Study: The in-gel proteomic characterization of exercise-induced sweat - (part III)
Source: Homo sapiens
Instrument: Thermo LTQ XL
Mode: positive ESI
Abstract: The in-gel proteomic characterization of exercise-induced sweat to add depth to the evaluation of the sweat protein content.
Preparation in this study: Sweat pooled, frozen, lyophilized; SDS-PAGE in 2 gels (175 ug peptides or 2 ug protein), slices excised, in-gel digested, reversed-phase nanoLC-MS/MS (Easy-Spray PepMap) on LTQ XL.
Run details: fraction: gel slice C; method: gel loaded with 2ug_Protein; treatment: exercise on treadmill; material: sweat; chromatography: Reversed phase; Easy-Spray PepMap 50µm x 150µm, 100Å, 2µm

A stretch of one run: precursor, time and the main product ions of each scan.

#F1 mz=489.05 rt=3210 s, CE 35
488.96 ... 6
480.18 ... 3
473.08 ... 1
471.10 ... 34
470.38 ... 15
469.05 ... 5
468.05 ... 4
453.44 ... 2
452.57 ... 5
451.00 ... 3
447.88 ... 5
445.00 ... 8
443.30 ... 6
435.22 ... 2
430.04 ... 7
428.97 ... 9
426.08 ... 3
418.48 ... 2
417.60 ... 2
404.90 ... 2
402.94 ... 2
401.12 ... 100
395.00 ... 4
392.97 ... 1
388.65 ... 2
375.21 ... 2
374.56 ... 1
334.71 ... 2

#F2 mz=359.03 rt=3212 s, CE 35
358.99 ... 4
342.96 ... 6
342.05 ... 6
341.12 ... 100
340.51 ... 26
339.08 ... 6
331.04 ... 3
330.16 ... 3
329.27 ... 4
326.89 ... 16
323.09 ... 5
317.98 ... 7
317.09 ... 5
315.31 ... 3
313.16 ... 4
303.06 ... 3
300.07 ... 2
299.21 ... 3
297.07 ... 3
288.01 ... 5
286.54 ... 3
271.08 ... 7
270.01 ... 26
268.99 ... 14
268.13 ... 7
264.91 ... 5
213.22 ... 3
193.13 ... 4

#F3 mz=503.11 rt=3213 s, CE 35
486.15 ... 4
485.12 ... 27
484.47 ... 13
483.26 ... 6
474.77 ... 2
467.00 ... 4
461.94 ... 5
461.13 ... 3
459.23 ... 4
458.20 ... 3
457.21 ... 5
456.46 ... 2
447.54 ... 2
444.45 ... 5
442.87 ... 4
429.29 ... 2
427.13 ... 2
415.00 ... 31
409.04 ... 3
389.22 ... 5
388.55 ... 6
341.14 ... 18
326.92 ... 2
298.65 ... 12
281.16 ... 100
280.54 ... 7
265.10 ... 4
221.07 ... 7

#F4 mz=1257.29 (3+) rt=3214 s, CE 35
1686.58 ... 8
1685.82 ... 27
1668.42 ... 10
1636.37 ... 6
1635.60 ... 10
1634.75 ... 16
1627.37 ... 6
1585.33 ... 12
1542.46 ... 6
1529.06 ... 61
1528.10 ... 100
1479.42 ... 6
1422.44 ... 7
1413.23 ... 6
1401.97 ... 6
1396.63 ... 7
1376.60 ... 5
1244.86 ... 10
1238.83 ... 8
1236.03 ... 12
1208.94 ... 7
1204.47 ... 8
1198.01 ... 8
1134.54 ... 6
695.68 ... 14
633.76 ... 5
604.51 ... 6
409.41 ... 5

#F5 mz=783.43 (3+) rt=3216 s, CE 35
1087.08 ... 18
1081.68 ... 17
1023.18 ... 28
1014.78 ... 24
953.95 ... 100
837.57 ... 17
826.93 ... 35
768.26 ... 45
766.09 ... 53
765.28 ... 81
764.66 ... 86
763.20 ... 32
759.93 ... 31
758.79 ... 18
753.99 ... 20
746.95 ... 22
742.70 ... 22
739.86 ... 20
727.91 ... 18
723.86 ... 54
713.29 ... 50
686.93 ... 23
669.19 ... 32
659.15 ... 19
647.27 ... 26
548.48 ... 27
530.66 ... 22
442.26 ... 39

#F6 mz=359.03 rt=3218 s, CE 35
358.91 ... 4
342.92 ... 5
342.08 ... 3
341.10 ... 100
340.44 ... 23
339.20 ... 6
338.04 ... 3
331.10 ... 4
328.08 ... 3
327.05 ... 13
322.64 ... 3
317.99 ... 3
315.05 ... 3
314.22 ... 3
313.06 ... 5
310.76 ... 2
301.13 ... 2
300.15 ... 3
299.31 ... 5
297.18 ... 2
289.01 ... 4
287.86 ... 2
287.05 ... 3
271.01 ... 10
270.01 ... 17
269.04 ... 8
266.88 ... 3
264.86 ... 4

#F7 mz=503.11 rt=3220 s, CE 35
493.86 ... 2
486.11 ... 3
485.19 ... 24
484.36 ... 14
483.23 ... 4
482.58 ... 2
467.13 ... 5
464.92 ... 3
461.99 ... 3
461.11 ... 4
459.17 ... 3
458.34 ... 3
449.39 ... 2
445.24 ... 3
444.09 ... 6
443.28 ... 5
431.06 ... 2
429.34 ... 3
415.16 ... 20
414.37 ... 3
408.89 ... 5
389.16 ... 4
388.54 ... 2
341.05 ... 12
298.49 ... 7
281.07 ... 100
265.02 ... 2
221.11 ... 8

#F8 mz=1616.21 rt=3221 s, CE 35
1597.89 ... 100
1208.82 ... 69
1165.95 ... 19

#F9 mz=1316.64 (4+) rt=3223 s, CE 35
1805.16 ... 19
1652.96 ... 8
1637.69 ... 42
1579.23 ... 23
1569.53 ... 15
1535.35 ... 41
1481.35 ... 46
1400.95 ... 100
1395.94 ... 8
1356.01 ... 18
1349.40 ... 23
1298.22 ... 20
1297.26 ... 14
1296.17 ... 15
1285.70 ... 9
1256.65 ... 27
1252.57 ... 16
1244.76 ... 8
1242.38 ... 8
1226.71 ... 29
1214.12 ... 12
1170.48 ... 23
1029.15 ... 10
1010.09 ... 10
915.61 ... 8
852.09 ... 9
599.34 ... 7
488.16 ... 8

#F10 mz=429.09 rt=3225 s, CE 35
411.07 ... 7
410.29 ... 5
393.15 ... 1
387.32 ... 1
385.12 ... 3
384.16 ... 1
369.98 ... 1
369.19 ... 1
358.54 ... 10
357.76 ... 3
341.03 ... 100
335.12 ... 1
318.96 ... 7
209.04 ... 2

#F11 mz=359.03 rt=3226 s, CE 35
358.96 ... 6
344.20 ... 2
343.05 ... 3
341.90 ... 6
341.03 ... 100
340.41 ... 18
330.38 ... 7
328.29 ... 2
327.09 ... 16
323.20 ... 2
317.96 ... 7
315.09 ... 5
313.90 ... 3
312.81 ... 5
304.88 ... 3
301.08 ... 3
300.07 ... 4
299.00 ... 3
288.20 ... 6
285.61 ... 3
273.12 ... 3
271.05 ... 9
270.06 ... 26
269.09 ... 13
268.01 ... 9
267.10 ... 2
264.99 ... 3
191.08 ... 3

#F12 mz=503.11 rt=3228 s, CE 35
502.95 ... 2
485.10 ... 27
484.40 ... 8
483.19 ... 2
467.23 ... 3
466.09 ... 3
462.14 ... 2
460.37 ... 2
459.13 ... 4
457.25 ... 2
456.45 ... 2
445.13 ... 4
444.01 ... 9
443.26 ... 6
442.39 ... 2
440.25 ... 2
439.43 ... 2
431.51 ... 3
415.12 ... 30
409.00 ... 6
388.82 ... 7
340.96 ... 15
332.87 ... 2
299.10 ... 3
298.49 ... 7
281.11 ... 100
265.14 ... 7
221.20 ... 10

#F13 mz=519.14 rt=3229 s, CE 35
518.94 ... 9
510.12 ... 10
503.14 ... 17
502.34 ... 13
501.02 ... 100
500.16 ... 31
498.90 ... 15
497.86 ... 8
491.36 ... 10
483.02 ... 20
477.96 ... 11
475.11 ... 7
473.63 ... 9
472.41 ... 8
460.04 ... 21
459.21 ... 14
456.51 ... 5
455.54 ... 5
431.07 ... 5
425.10 ... 8
423.06 ... 7
415.21 ... 8
404.97 ... 17
391.23 ... 6
383.06 ... 12
341.37 ... 6
281.00 ... 47
275.23 ... 6

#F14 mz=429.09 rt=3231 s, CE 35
411.83 ... 1
411.06 ... 7
410.27 ... 3
409.27 ... 2
393.13 ... 2
387.98 ... 2
384.92 ... 3
383.10 ... 1
370.07 ... 1
369.11 ... 2
358.62 ... 6
357.87 ... 4
341.00 ... 100
335.05 ... 2
319.00 ... 6
315.24 ... 1
208.89 ... 1

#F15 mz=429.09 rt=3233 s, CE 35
411.13 ... 8
410.41 ... 4
393.24 ... 1
385.15 ... 2
370.12 ... 1
358.98 ... 4
358.28 ... 8
341.10 ... 100
335.11 ... 2
318.83 ... 7
209.00 ... 2

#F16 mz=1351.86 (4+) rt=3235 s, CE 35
1956.02 ... 21
1761.30 ... 15
1743.16 ... 5
1734.93 ... 23
1676.43 ... 16
1582.88 ... 12
1558.64 ... 28
1510.45 ... 6
1481.62 ... 24
1473.74 ... 100
1432.18 ... 14
1334.29 ... 26
1333.10 ... 6
1332.26 ... 12
1325.39 ... 19
1314.96 ... 40
1313.68 ... 20
1307.91 ... 13
1297.38 ... 28
1251.79 ... 8
1249.88 ... 6
1244.94 ... 6
1218.43 ... 12
956.69 ... 13
941.49 ... 5
887.01 ... 3
687.25 ... 15
551.36 ... 10

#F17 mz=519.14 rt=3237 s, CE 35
510.40 ... 10
503.27 ... 35
502.64 ... 17
501.22 ... 100
500.30 ... 67
499.00 ... 16
498.22 ... 15
491.35 ... 6
490.27 ... 7
489.04 ... 13
483.12 ... 23
477.92 ... 19
475.38 ... 20
474.16 ... 17
473.16 ... 14
472.33 ... 35
470.84 ... 7
460.06 ... 29
458.97 ... 9
456.27 ... 6
455.29 ... 12
442.57 ... 11
433.35 ... 11
405.27 ... 14
404.64 ... 7
397.19 ... 7
382.88 ... 9
281.08 ... 59

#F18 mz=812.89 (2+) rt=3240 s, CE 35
1378.54 ... 74
1216.09 ... 36
1149.63 ... 50
1114.62 ... 32
1092.78 ... 27
1091.84 ... 26
1086.79 ... 25
1086.17 ... 25
975.46 ... 23
928.75 ... 25
924.16 ... 43
923.26 ... 52
873.23 ... 37
858.18 ... 24
795.17 ... 46
794.28 ... 100
788.36 ... 46
783.51 ... 34
776.95 ... 33
753.98 ... 24
753.13 ... 34
750.88 ... 39
702.35 ... 27
701.37 ... 96
698.22 ... 49
663.29 ... 24
538.41 ... 54
409.36 ... 44

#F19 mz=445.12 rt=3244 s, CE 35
445.11 ... 3
435.36 ... 1
429.03 ... 100
427.09 ... 18
426.33 ... 4
424.97 ... 3
421.05 ... 1
416.72 ... 1
415.37 ... 1
409.18 ... 3
408.30 ... 1
407.33 ... 1
404.15 ... 3
401.01 ... 5
399.24 ... 4
398.33 ... 1
390.58 ... 1
387.84 ... 1
387.15 ... 1
385.98 ... 2
385.16 ... 2
382.95 ... 1
358.46 ... 1
351.26 ... 2
348.98 ... 1
341.12 ... 17
263.10 ... 1

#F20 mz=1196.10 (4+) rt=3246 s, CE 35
1741.68 ... 52
1725.88 ... 41
1688.50 ... 92
1650.71 ... 38
1478.53 ... 72
1477.77 ... 54
1447.23 ... 45
1436.28 ... 80
1422.82 ... 38
1386.48 ... 37
1376.09 ... 49
1331.65 ... 44
1302.96 ... 46
1280.06 ... 45
1236.71 ... 67
1177.43 ... 79
1152.61 ... 52
1133.71 ... 76
1117.73 ... 58
1107.28 ... 38
1105.24 ... 66
1099.14 ... 88
1088.89 ... 100
1081.95 ... 71
1015.40 ... 57
933.75 ... 39
932.15 ... 36
459.63 ... 40

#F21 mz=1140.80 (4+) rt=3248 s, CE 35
1676.40 ... 35
1585.90 ... 33
1582.42 ... 35
1526.56 ... 80
1504.37 ... 61
1501.76 ... 70
1406.77 ... 46
1330.58 ... 59
1322.61 ... 36
1276.29 ... 40
1265.41 ... 59
1206.56 ... 54
1205.77 ... 35
1191.71 ... 81
1162.77 ... 45
1124.58 ... 69
1119.14 ... 79
1110.54 ... 50
1018.89 ... 67
996.31 ... 36
994.67 ... 39
978.53 ... 62
961.34 ... 48
897.26 ... 35
865.37 ... 89
753.36 ... 38
752.28 ... 100
645.51 ... 38

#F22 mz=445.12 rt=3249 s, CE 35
444.83 ... 2
435.44 ... 2
428.93 ... 100
427.06 ... 24
426.39 ... 6
425.25 ... 3
424.23 ... 2
416.87 ... 1
414.27 ... 1
409.12 ... 5
404.11 ... 4
403.29 ... 2
401.17 ... 5
398.97 ... 5
389.07 ... 1
386.06 ... 4
385.31 ... 2
382.05 ... 2
358.59 ... 4
351.01 ... 3
347.16 ... 1
341.16 ... 26
340.52 ... 3
331.04 ... 2
316.14 ... 1
296.95 ... 1
255.17 ... 1
224.90 ... 2

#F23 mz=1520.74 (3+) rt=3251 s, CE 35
1977.18 ... 33
1896.05 ... 33
1860.23 ... 86
1848.41 ... 93
1836.64 ... 28
1803.39 ... 59
1792.53 ... 39
1777.68 ... 65
1766.91 ... 53
1685.97 ... 49
1664.25 ... 29
1616.05 ... 56
1610.60 ... 31
1565.28 ... 45
1483.83 ... 39
1473.53 ... 96
1459.54 ... 52
1392.35 ... 52
1370.94 ... 36
1328.52 ... 40
1324.56 ... 35
1293.34 ... 60
1292.66 ... 100
1163.16 ... 28
1127.66 ... 99
1101.54 ... 36
841.45 ... 29
753.70 ... 39

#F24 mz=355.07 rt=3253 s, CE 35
339.08 ... 4
337.15 ... 4
336.26 ... 2
284.90 ... 14
268.86 ... 1
266.97 ... 100

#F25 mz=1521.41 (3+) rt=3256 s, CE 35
1988.76 ... 20
1977.48 ... 32
1895.63 ... 23
1804.65 ... 23
1803.64 ... 41
1695.40 ... 82
1685.09 ... 32
1671.87 ... 46
1614.72 ... 80
1606.92 ... 65
1505.50 ... 30
1502.47 ... 20
1485.87 ... 20
1476.80 ... 53
1473.80 ... 100
1432.22 ... 48
1421.65 ... 35
1334.22 ... 37
1320.24 ... 44
1292.44 ... 55
1290.46 ... 24
1171.30 ... 38
1050.88 ... 21
937.46 ... 38
865.43 ... 31
841.91 ... 33
807.05 ... 26
752.67 ... 54

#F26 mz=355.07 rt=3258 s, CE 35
339.05 ... 4
337.07 ... 5
336.27 ... 2
284.95 ... 15
267.02 ... 100

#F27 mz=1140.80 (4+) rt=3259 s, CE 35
1526.56 ... 32
1444.21 ... 28
1430.65 ... 38
1375.75 ... 31
1349.94 ... 22
1327.86 ... 24
1290.64 ... 50
1270.82 ... 27
1253.94 ... 27
1243.43 ... 55
1235.08 ... 23
1232.41 ... 42
1221.86 ... 31
1211.16 ... 50
1206.13 ... 38
1189.01 ... 31
1123.10 ... 29
1119.37 ... 31
1100.74 ... 100
1067.80 ... 22
1003.72 ... 21
997.39 ... 23
978.43 ... 36
947.57 ... 22
838.93 ... 23
752.44 ... 26
665.44 ... 35
518.32 ... 20

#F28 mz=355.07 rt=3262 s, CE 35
339.05 ... 3
337.11 ... 5
336.31 ... 2
323.15 ... 1
284.83 ... 14
269.11 ... 1
267.02 ... 100

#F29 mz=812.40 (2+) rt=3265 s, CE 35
1378.44 ... 26
1215.61 ... 28
1149.57 ... 34
961.58 ... 43
799.98 ... 31
795.02 ... 48
794.28 ... 55
793.60 ... 100
787.04 ... 29
786.28 ... 23
782.73 ... 22
778.37 ... 26
776.20 ... 21
774.77 ... 21
752.65 ... 48
751.65 ... 24
744.88 ... 25
734.57 ... 27
723.84 ... 22
705.29 ... 31
701.58 ... 69
698.33 ... 22
697.58 ... 31
675.98 ... 59
652.96 ... 20
538.32 ... 52
519.31 ... 22
276.49 ... 20

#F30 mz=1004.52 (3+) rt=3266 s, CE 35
1606.53 ... 21
1500.49 ... 25
1384.74 ... 23
1343.16 ... 23
1312.85 ... 32
1282.29 ... 46
1276.29 ... 25
1223.09 ... 26
1212.51 ... 25
1199.30 ... 22
1165.09 ... 23
1156.27 ... 20
1115.96 ... 20
1095.21 ... 48
1080.33 ... 39
1052.05 ... 26
986.65 ... 100
985.86 ... 48
977.80 ... 33
976.50 ... 90
974.18 ... 26
963.00 ... 27
959.29 ... 41
934.63 ... 23
907.45 ... 23
817.05 ... 25
811.77 ... 31
642.57 ... 21

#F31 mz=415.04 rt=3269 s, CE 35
414.82 ... 2
413.14 ... 1
399.15 ... 6
397.96 ... 1
397.06 ... 19
396.20 ... 10
395.00 ... 3
387.13 ... 3
382.94 ... 1
379.11 ... 1
373.98 ... 2
373.12 ... 2
370.21 ... 2
369.12 ... 2
358.00 ... 1
357.03 ... 1
355.98 ... 2
355.07 ... 2
353.30 ... 1
344.70 ... 9
327.56 ... 3
326.94 ... 100
321.09 ... 1
301.23 ... 2

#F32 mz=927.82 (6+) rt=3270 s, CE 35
1201.81 ... 96
1179.57 ... 25
1175.19 ... 38
1157.89 ... 61
1144.24 ... 41
1129.52 ... 34
1111.02 ... 23
1084.84 ... 55
1008.72 ... 33
994.08 ... 22
992.91 ... 30
989.61 ... 72
987.86 ... 39
987.07 ... 58
978.77 ... 35
968.55 ... 59
957.97 ... 30
911.44 ... 49
910.36 ... 33
909.33 ... 72
908.05 ... 26
903.74 ... 100
891.13 ... 28
875.48 ... 23
845.71 ... 27
801.54 ... 23
780.19 ... 37
765.64 ... 28

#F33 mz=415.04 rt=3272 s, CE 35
399.10 ... 6
397.93 ... 1
397.07 ... 14
396.31 ... 10
395.12 ... 3
387.15 ... 5
384.66 ... 1
379.18 ... 1
373.95 ... 2
371.15 ... 2
370.19 ... 2
369.12 ... 3
368.38 ... 1
358.25 ... 2
357.15 ... 2
356.00 ... 2
355.30 ... 2
354.05 ... 1
353.34 ... 1
352.05 ... 2
344.76 ... 10
327.05 ... 100
320.43 ... 1
301.27 ... 1
279.07 ... 1

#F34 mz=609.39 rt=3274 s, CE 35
592.08 ... 10
590.97 ... 100
589.14 ... 13
588.03 ... 5
573.13 ... 17
571.29 ... 6
570.64 ... 5
567.89 ... 6
565.10 ... 9
564.17 ... 5
562.96 ... 13
560.98 ... 10
558.47 ... 5
556.76 ... 6
553.04 ... 9
551.04 ... 5
550.05 ... 15
549.15 ... 23
547.25 ... 7
546.27 ... 9
516.81 ... 6
514.76 ... 7
495.06 ... 21
476.67 ... 5
464.55 ... 5
454.93 ... 7
363.04 ... 12
316.27 ... 4

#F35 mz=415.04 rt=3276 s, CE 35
399.18 ... 4
398.17 ... 1
397.22 ... 17
396.39 ... 8
395.31 ... 1
387.19 ... 3
384.45 ... 1
383.02 ... 1
378.97 ... 2
374.10 ... 1
371.26 ... 2
370.33 ... 1
369.24 ... 4
357.29 ... 1
356.04 ... 3
355.13 ... 3
352.96 ... 1
351.68 ... 2
344.96 ... 6
344.34 ... 3
326.99 ... 100
320.62 ... 1

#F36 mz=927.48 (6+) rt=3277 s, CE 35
1296.90 ... 24
1201.77 ... 68
1179.90 ... 37
1149.09 ... 20
1144.37 ... 38
1138.29 ... 21
1110.86 ... 22
1061.04 ... 24
1008.64 ... 25
996.88 ... 20
990.75 ... 37
968.45 ... 32
957.64 ... 21
940.28 ... 18
915.38 ... 26
911.25 ... 29
910.00 ... 28
909.12 ... 100
907.07 ... 24
903.76 ... 47
882.94 ... 25
882.20 ... 26
875.41 ... 25
854.53 ... 28
819.32 ... 19
813.38 ... 19
780.68 ... 39
741.70 ... 27

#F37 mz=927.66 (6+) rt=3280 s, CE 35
1210.86 ... 56
1201.26 ... 49
1194.40 ... 50
1154.20 ... 39
1138.14 ... 46
1076.03 ... 46
1009.51 ... 47
989.69 ... 37
968.57 ... 80
912.40 ... 51
909.03 ... 100
908.41 ... 50
906.57 ... 53
902.49 ... 41
900.77 ... 64
891.46 ... 53
881.86 ... 45
874.26 ... 46
873.48 ... 38
862.76 ... 44
859.32 ... 44
854.62 ... 77
850.04 ... 45
843.33 ... 38
813.21 ... 61
790.63 ... 42
780.04 ... 59
720.44 ... 58

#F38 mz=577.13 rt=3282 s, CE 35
577.03 ... 12
567.44 ... 10
559.84 ... 14
558.98 ... 100
557.90 ... 25
557.12 ... 26
549.17 ... 9
541.02 ... 15
535.01 ... 10
533.17 ... 12
532.04 ... 15
531.16 ... 14
521.16 ... 8
518.06 ... 19
517.14 ... 25
513.13 ... 16
497.10 ... 8
488.13 ... 8
482.93 ... 16
463.33 ... 19
462.66 ... 8
462.01 ... 9
441.07 ... 9
415.03 ... 20
355.29 ... 15
354.64 ... 14
281.00 ... 32
221.12 ... 20

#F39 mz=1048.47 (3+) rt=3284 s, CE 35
1377.43 ... 21
1253.74 ... 28
1250.99 ... 38
1235.97 ... 26
1227.79 ... 20
1218.66 ... 18
1184.74 ... 19
1171.68 ... 38
1162.01 ... 17
1159.25 ... 42
1151.84 ... 45
1127.76 ... 18
1105.17 ... 16
1102.03 ... 57
1098.69 ... 54
1087.09 ... 48
1037.52 ... 32
1031.66 ... 17
1030.20 ... 100
1025.66 ... 55
1022.96 ... 17
1013.22 ... 18
1006.60 ... 52
1002.87 ... 30
967.49 ... 19
940.03 ... 16
912.38 ... 21
790.50 ... 28

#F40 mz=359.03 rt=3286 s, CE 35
343.13 ... 5
342.30 ... 4
341.13 ... 100
340.41 ... 22
339.01 ... 5
331.15 ... 6
329.59 ... 2
327.03 ... 11
322.91 ... 4
318.05 ... 9
317.19 ... 4
315.12 ... 4
314.21 ... 2
313.31 ... 3
304.95 ... 2
302.18 ... 6
299.11 ... 6
288.01 ... 5
287.11 ... 4
285.30 ... 3
274.91 ... 2
271.16 ... 13
270.08 ... 23
269.06 ... 18
268.19 ... 6
267.10 ... 3
265.21 ... 3
190.93 ... 3

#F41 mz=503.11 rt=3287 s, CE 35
486.24 ... 2
485.21 ... 17
484.49 ... 22
482.69 ... 4
475.14 ... 2
467.08 ... 4
466.23 ... 4
465.27 ... 2
461.97 ... 4
459.22 ... 4
457.06 ... 7
454.77 ... 2
446.66 ... 2
444.04 ... 6
443.19 ... 6
440.02 ... 2
439.29 ... 2
426.38 ... 2
415.12 ... 26
407.22 ... 3
402.44 ... 2
389.13 ... 4
367.10 ... 2
341.09 ... 12
298.50 ... 12
281.09 ... 100
264.97 ... 2
221.01 ... 8

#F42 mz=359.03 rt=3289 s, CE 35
359.04 ... 2
343.11 ... 4
342.08 ... 5
340.99 ... 100
340.37 ... 16
339.46 ... 6
331.26 ... 3
330.13 ... 3
329.12 ... 2
327.19 ... 7
326.51 ... 4
323.55 ... 2
322.73 ... 4
317.86 ... 9
315.08 ... 2
314.20 ... 3
313.11 ... 6
303.15 ... 3
302.11 ... 6
301.07 ... 2
299.28 ... 5
288.06 ... 5
286.94 ... 3
270.93 ... 11
270.05 ... 19
269.10 ... 12
268.27 ... 5
191.24 ... 3

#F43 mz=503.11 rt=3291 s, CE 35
486.17 ... 3
485.36 ... 10
484.70 ... 22
483.06 ... 4
482.20 ... 3
467.04 ... 5
466.28 ... 3
464.33 ... 3
461.77 ... 2
459.20 ... 6
458.26 ... 3
457.13 ... 6
444.09 ... 7
443.18 ... 7
440.03 ... 2
414.99 ... 29
409.07 ... 5
389.28 ... 2
367.12 ... 2
358.74 ... 3
341.04 ... 11
326.96 ... 2
298.87 ... 7
298.10 ... 2
281.06 ... 100
265.03 ... 5
249.07 ... 2
221.19 ... 9

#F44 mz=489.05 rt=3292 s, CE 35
471.22 ... 23
470.35 ... 19
469.17 ... 3
468.38 ... 4
457.27 ... 5
456.32 ... 2
453.86 ... 2
452.76 ... 9
451.51 ... 3
447.05 ... 3
446.27 ... 2
445.47 ... 2
444.56 ... 2
443.53 ... 4
442.58 ... 8
434.64 ... 3
433.36 ... 2
430.01 ... 12
428.91 ... 7
425.16 ... 2
418.23 ... 3
417.16 ... 2
401.07 ... 100
399.15 ... 2
395.06 ... 5
375.10 ... 4
372.85 ... 3
277.22 ... 2

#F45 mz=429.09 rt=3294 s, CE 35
411.07 ... 10
410.30 ... 4
409.35 ... 2
393.14 ... 1
385.21 ... 2
373.32 ... 1
370.12 ... 2
369.16 ... 1
358.75 ... 7
358.09 ... 2
357.35 ... 2
341.04 ... 100
335.18 ... 1
334.20 ... 1
318.90 ... 6
209.02 ... 1

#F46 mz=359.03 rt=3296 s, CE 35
342.94 ... 3
341.97 ... 5
341.00 ... 100
340.26 ... 11
339.05 ... 8
338.04 ... 2
331.05 ... 3
329.17 ... 2
327.07 ... 11
326.41 ... 3
321.01 ... 2
317.95 ... 3
317.16 ... 3
315.08 ... 5
313.72 ... 4
312.64 ... 6
303.12 ... 4
302.17 ... 4
299.00 ... 7
287.74 ... 3
286.72 ... 4
285.16 ... 3
270.98 ... 5
269.95 ... 23
269.00 ... 17
267.99 ... 8
264.92 ... 3
195.20 ... 2

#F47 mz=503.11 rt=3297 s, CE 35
503.05 ... 3
486.13 ... 4
485.19 ... 24
484.41 ... 18
483.36 ... 3
482.26 ... 2
475.17 ... 2
467.27 ... 5
466.27 ... 5
462.19 ... 5
461.31 ... 3
458.74 ... 3
456.88 ... 6
444.21 ... 5
443.49 ... 6
442.55 ... 2
441.40 ... 3
426.97 ... 2
415.11 ... 26
409.18 ... 4
389.21 ... 4
388.56 ... 2
366.92 ... 2
341.08 ... 12
299.02 ... 2
298.31 ... 8
281.03 ... 100
221.04 ... 10

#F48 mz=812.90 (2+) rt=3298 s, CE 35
1215.47 ... 50
1149.75 ... 96
1086.38 ... 91
1073.16 ... 24
1060.09 ... 26
923.28 ... 81
864.67 ... 21
838.88 ... 34
795.19 ... 58
794.20 ... 94
793.35 ... 42
792.30 ... 31
791.61 ... 24
776.42 ... 28
774.00 ... 32
769.45 ... 27
753.65 ... 77
752.52 ... 79
749.14 ... 26
741.06 ... 29
718.66 ... 23
705.11 ... 35
701.42 ... 100
698.06 ... 52
683.15 ... 25
538.40 ... 42
409.21 ... 42
362.08 ... 26

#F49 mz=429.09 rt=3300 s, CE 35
411.07 ... 8
410.07 ... 4
400.84 ... 1
388.14 ... 1
387.43 ... 1
385.15 ... 2
370.20 ... 3
369.34 ... 1
358.64 ... 9
357.77 ... 1
356.83 ... 2
341.07 ... 100
335.07 ... 2
318.88 ... 6
208.88 ... 1

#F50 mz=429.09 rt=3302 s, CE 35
411.12 ... 8
410.33 ... 5
387.72 ... 2
385.31 ... 2
382.51 ... 1
370.00 ... 2
369.04 ... 2
358.77 ... 7
358.01 ... 4
341.04 ... 100
335.15 ... 2
334.29 ... 3
318.89 ... 6
315.17 ... 1
209.01 ... 1

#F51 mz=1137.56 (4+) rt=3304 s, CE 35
1614.75 ... 61
1526.36 ... 45
1502.76 ... 34
1483.67 ... 36
1430.69 ... 53
1387.98 ... 36
1353.43 ... 35
1342.37 ... 36
1330.87 ... 41
1270.29 ... 100
1263.88 ... 65
1262.88 ... 57
1226.38 ... 35
1220.90 ... 35
1198.31 ... 34
1196.92 ... 34
1194.88 ... 64
1107.05 ... 52
1097.71 ... 34
1041.25 ... 62
989.67 ... 62
984.45 ... 35
977.60 ... 36
962.68 ... 51
937.54 ... 38
926.09 ... 41
849.64 ... 45
736.45 ... 75
